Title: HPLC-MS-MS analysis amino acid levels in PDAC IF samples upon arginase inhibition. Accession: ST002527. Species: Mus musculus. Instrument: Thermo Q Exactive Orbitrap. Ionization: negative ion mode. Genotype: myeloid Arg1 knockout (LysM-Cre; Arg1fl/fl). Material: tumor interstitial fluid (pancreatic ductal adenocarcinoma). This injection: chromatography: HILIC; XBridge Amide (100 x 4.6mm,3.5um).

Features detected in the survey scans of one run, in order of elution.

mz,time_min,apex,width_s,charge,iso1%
159.965,5.39,2.0e5,59,-,-
209.854,5.39,4.3e4,10,-,-
211.851,5.39,4.1e4,7,-,-
310.805,5.39,2.5e4,13,-,-
121.041,5.39,2.2e4,19,-,-
121.944,5.42,2.7e5,12,-,-
219.015,5.42,1.9e5,27,-,-
285.783,5.42,3.8e4,8,-,-
287.002,5.42,3.7e4,16,-,-
283.786,5.42,3.2e4,9,-,-
92.928,5.44,6.8e5,7,-,-
111.009,5.44,5.0e5,12,-,-
158.912,5.44,4.5e5,44,-,-
94.925,5.44,4.0e5,7,-,-
118.970,5.44,3.6e5,13,-,-
134.944,5.44,3.5e5,7,-,-
130.957,5.44,3.0e5,7,-,-
347.026,5.44,3.0e5,10,-,-
115.004,5.44,2.2e5,24,-,-
114.936,5.44,2.0e5,22,-,-
216.015,5.44,1.6e5,12,-,-
112.896,5.44,1.2e5,6,-,-
156.998,5.44,1.1e5,82,-,-
184.832,5.44,9.8e4,6,-,-
182.835,5.44,9.3e4,6,-,-
175.001,5.44,5.9e4,7,-,-
156.985,5.44,5.6e4,10,-,-
398.032,5.44,5.1e4,18,-,-
233.018,5.44,4.8e4,12,-,-
94.030,5.44,3.9e4,28,-,-
254.015,5.44,3.4e4,43,-,-
399.007,5.44,2.9e4,16,-,-
193.879,5.44,2.5e4,10,-,-
173.009,5.47,6.9e5,12,-,-
99.009,5.47,6.6e5,12,-,-
271.228,5.47,5.4e5,9,1,15
85.030,5.47,4.3e5,10,-,-
98.025,5.47,2.5e5,19,-,-
135.945,5.47,2.4e5,6,-,-
393.278,5.47,2.4e5,9,1,22
117.929,5.47,2.3e5,6,-,-
135.971,5.47,2.3e5,32,-,-
303.173,5.47,2.1e5,6,-,-
173.004,5.47,1.8e5,6,-,-
167.878,5.47,1.4e5,57,-,-
169.878,5.47,1.3e5,26,-,-
172.958,5.47,1.3e5,10,-,-
301.052,5.47,1.3e5,9,-,-
391.978,5.47,1.2e5,6,-,-
208.996,5.47,1.1e5,7,-,-
311.169,5.47,1.0e5,9,-,-
156.001,5.47,9.4e4,20,-,-
114.934,5.47,8.6e4,7,-,-
299.259,5.47,8.1e4,10,-,-
187.040,5.47,8.0e4,15,-,-
94.981,5.47,7.1e4,23,-,-
265.157,5.47,6.6e4,9,-,-
305.189,5.47,6.2e4,6,-,-
83.014,5.47,6.0e4,26,-,-
171.874,5.47,5.5e4,35,-,-
118.927,5.47,5.3e4,6,-,-
307.205,5.47,4.7e4,6,-,-
120.017,5.47,3.4e4,10,-,-
275.142,5.49,6.9e5,7,1,15
413.182,5.49,6.6e5,6,-,-
277.158,5.49,6.5e5,6,-,-
165.019,5.49,5.8e5,9,-,-
265.181,5.49,4.1e5,7,-,-
151.040,5.49,2.1e5,7,-,-
279.173,5.49,1.7e5,5,-,-
279.155,5.49,1.7e5,6,-,-
337.142,5.49,1.3e5,4,-,-
163.113,5.49,1.2e5,7,-,-
167.108,5.49,1.1e5,7,-,-
293.176,5.49,9.5e4,12,-,-
152.996,5.49,5.2e4,6,-,-
96.009,5.49,3.7e4,67,-,-
369.229,5.52,6.9e5,7,1,19
163.040,5.52,6.5e5,5,-,-
251.142,5.52,4.9e5,5,-,-
343.213,5.52,3.7e5,6,-,-
371.244,5.52,3.1e5,4,-,-
333.111,5.52,3.0e5,6,1,18
177.041,5.52,2.3e5,9,-,-
313.238,5.52,2.0e5,9,-,-
497.167,5.52,1.8e5,6,-,-
227.165,5.52,1.8e5,7,-,-
205.035,5.52,1.7e5,8,-,-
135.076,5.52,1.5e5,6,-,-
171.078,5.52,1.3e5,6,-,-
181.051,5.52,1.2e5,10,-,-
229.181,5.52,1.2e5,4,-,-
205.160,5.52,1.2e5,54,-,-
397.260,5.52,1.0e5,4,-,-
191.056,5.52,9.6e4,9,-,-
341.270,5.52,8.8e4,6,-,-
142.999,5.52,7.9e4,6,-,-
483.152,5.52,7.0e4,6,-,-
153.056,5.52,5.3e4,7,-,-
180.067,5.52,5.1e4,7,-,-
